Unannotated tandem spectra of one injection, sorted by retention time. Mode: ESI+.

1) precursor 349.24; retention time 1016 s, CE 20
175.12 100
116.07 7

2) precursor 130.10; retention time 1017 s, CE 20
70.07 100
116.08 14
71.05 12

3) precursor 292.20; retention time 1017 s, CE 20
118.09 100
175.12 36

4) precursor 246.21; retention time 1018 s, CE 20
246.21 100

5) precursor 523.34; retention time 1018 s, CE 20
175.12 100
349.24 62
350.24 22

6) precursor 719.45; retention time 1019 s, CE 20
371.22 100
545.33 59

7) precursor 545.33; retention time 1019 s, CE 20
371.22 100
197.11 88

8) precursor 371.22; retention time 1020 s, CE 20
197.11 100
179.09 14
175.12 6
138.06 6
371.22 6

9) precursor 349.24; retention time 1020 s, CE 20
175.12 100
176.13 7
116.08 4
158.10 3

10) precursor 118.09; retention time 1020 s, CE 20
118.09 100
70.07 31

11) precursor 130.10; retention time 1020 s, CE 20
70.07 100
71.05 21
116.08 20

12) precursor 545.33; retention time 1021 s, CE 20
371.22 100
197.11 79
372.22 22

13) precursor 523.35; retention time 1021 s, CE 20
175.12 100
349.24 74

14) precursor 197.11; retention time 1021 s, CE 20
138.06 100
179.09 83

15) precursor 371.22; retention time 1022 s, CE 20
197.11 100
179.10 21
198.11 8
138.06 6
180.08 5

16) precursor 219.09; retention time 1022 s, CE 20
219.09 100
98.98 79

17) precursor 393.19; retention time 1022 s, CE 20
219.09 100

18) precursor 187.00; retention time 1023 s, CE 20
105.00 100

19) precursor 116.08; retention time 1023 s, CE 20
70.07 100

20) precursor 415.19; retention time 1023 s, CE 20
219.09 100
415.18 62

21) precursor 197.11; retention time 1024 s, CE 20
179.10 100
138.06 79
137.07 57
162.07 43

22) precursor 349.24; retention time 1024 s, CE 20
175.12 100
105.00 31
187.00 11
269.00 9
176.13 7

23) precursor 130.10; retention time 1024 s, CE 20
70.07 100
71.05 34

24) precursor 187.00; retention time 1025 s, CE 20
105.00 100

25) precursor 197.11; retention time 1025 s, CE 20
138.06 100
137.07 94
179.10 91
180.08 70
197.11 62

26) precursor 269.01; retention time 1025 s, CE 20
105.00 100
187.00 13
106.00 3

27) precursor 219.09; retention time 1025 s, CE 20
219.09 100
159.06 34
98.98 20

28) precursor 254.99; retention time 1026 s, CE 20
105.00 100
90.98 26
187.00 7

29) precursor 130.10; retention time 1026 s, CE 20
70.07 100
71.05 32

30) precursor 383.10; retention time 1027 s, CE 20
219.09 100
105.00 18

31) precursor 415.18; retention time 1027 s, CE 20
105.00 100
219.09 64
187.00 58
269.01 40
254.99 34
415.18 16
90.98 14
172.99 12

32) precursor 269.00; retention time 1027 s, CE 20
105.00 100
187.00 11
106.00 3

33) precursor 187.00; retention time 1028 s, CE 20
105.00 100
106.00 3

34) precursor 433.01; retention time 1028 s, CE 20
105.00 100
269.00 76
187.00 58
270.01 5
219.09 3
188.00 3
106.00 2

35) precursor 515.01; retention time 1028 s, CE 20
269.00 100
187.00 61
433.01 43
105.00 38
351.01 15
270.01 8
515.02 5
434.01 5
188.00 4
271.01 2

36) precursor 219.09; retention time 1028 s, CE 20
219.09 100
159.06 32
177.07 24

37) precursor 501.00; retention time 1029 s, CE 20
269.00 100
187.00 80
105.00 52
254.99 47
419.00 36
433.01 19
172.99 12
351.01 9
501.00 8
270.01 7

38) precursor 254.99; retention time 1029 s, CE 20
105.00 100
90.98 20
187.00 4
172.98 3

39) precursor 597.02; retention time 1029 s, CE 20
269.01 100
433.01 56
515.02 32
187.00 24
105.00 13
351.01 7
270.01 7
434.02 7
516.02 5
597.02 4

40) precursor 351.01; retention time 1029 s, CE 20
105.00 100
187.00 37
269.00 22
106.00 2

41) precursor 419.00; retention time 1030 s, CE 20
105.00 100
187.00 45
269.00 38
254.99 26
172.99 10
90.98 9
106.00 3
270.01 3

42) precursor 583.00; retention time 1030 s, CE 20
269.00 100
187.00 39
433.01 38
419.00 36
254.99 35
501.00 30
105.00 24
515.02 15
270.01 8
351.01 7

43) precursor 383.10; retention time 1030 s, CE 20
219.09 100
105.00 36
187.00 10
269.01 9
159.06 7
220.09 7

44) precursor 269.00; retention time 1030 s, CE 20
105.00 100
187.00 10
106.00 3

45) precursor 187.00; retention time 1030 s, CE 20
105.00 100
106.00 2

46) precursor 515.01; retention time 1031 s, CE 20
269.00 100
187.00 66
433.01 49
105.00 44
351.01 17
515.02 8
270.01 7
434.02 5
188.00 3

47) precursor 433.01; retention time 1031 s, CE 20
105.00 100
269.00 74
187.00 58
270.01 5
106.00 3
188.00 2
433.01 2

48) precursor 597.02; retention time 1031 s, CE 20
269.00 100
433.01 53
515.02 34
187.00 26
105.00 11
270.01 8
351.01 6
434.02 6
516.02 5
597.02 5

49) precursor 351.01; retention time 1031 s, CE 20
105.00 100
187.00 36
269.00 21

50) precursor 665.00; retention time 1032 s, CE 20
269.00 100
501.00 58
515.02 50
433.01 40
419.00 27
254.99 24
665.01 17
187.00 15
351.01 13
583.01 9

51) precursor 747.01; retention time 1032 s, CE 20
269.00 100
433.01 73
515.02 51
583.01 50
419.00 40
501.00 38
747.01 30
254.99 27
597.02 26
665.00 19

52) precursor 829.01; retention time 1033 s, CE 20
515.02 100
433.01 77
501.00 69
829.01 56
269.00 54
665.01 53
419.00 35
679.03 28
597.02 26
583.01 24

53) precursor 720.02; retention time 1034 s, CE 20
269.00 100
515.02 100
433.01 76
597.02 26
351.01 22
187.00 19
679.03 19
516.02 16
434.01 12
270.01 10

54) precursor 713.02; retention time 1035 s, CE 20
269.00 100
433.01 66
515.02 54
501.00 29
597.02 25
419.00 23
351.01 17
187.00 16
383.10 15
254.99 9

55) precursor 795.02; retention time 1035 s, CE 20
515.02 100
269.00 83
433.01 71
597.02 40
501.00 36
679.03 28
419.00 19
351.01 17
665.00 15
516.02 14

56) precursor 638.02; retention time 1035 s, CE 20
269.00 100
433.01 59
515.02 51
187.00 26
105.00 15
597.02 13
351.01 12
516.02 8
434.02 8
270.01 7

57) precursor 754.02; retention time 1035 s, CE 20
269.00 100
433.01 94
515.02 86
501.00 26
597.02 22
351.01 19
419.00 17
679.02 17
665.00 14
187.00 14

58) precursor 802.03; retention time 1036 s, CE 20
515.02 100
433.01 68
269.00 53
597.02 34
679.02 26
516.02 15
761.03 14
434.02 11
351.01 8
187.00 7

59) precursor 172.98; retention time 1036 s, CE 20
70.07 100
116.08 28
130.10 13
105.00 11
90.98 10
158.10 6
72.08 6
71.05 4
112.09 4
71.07 3

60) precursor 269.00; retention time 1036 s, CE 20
105.00 100
187.00 10
106.00 3

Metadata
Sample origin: Homo sapiens
Mass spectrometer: Bruker Impact II QqTOF
Preparation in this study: Serum extracted with methanol and methyl tert-butyl ether, polar phase reconstituted in acetonitrile/water; HILIC (SeQuant ZIC-pHILIC) LC-MS/MS on Bruker Impact II QqTOF, data-dependent acquisition, positive mode.
Run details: material: serum; clinical group: compensated NAFLD-related cirrhosis; method: HILIC; SeQuant ZIC-pHILIC Column; Bruker Impact II QqTOF; chromatography: HILIC; SeQuant ZIC-pHILIC Column
Project: Cirrhosis-related metabolomics study
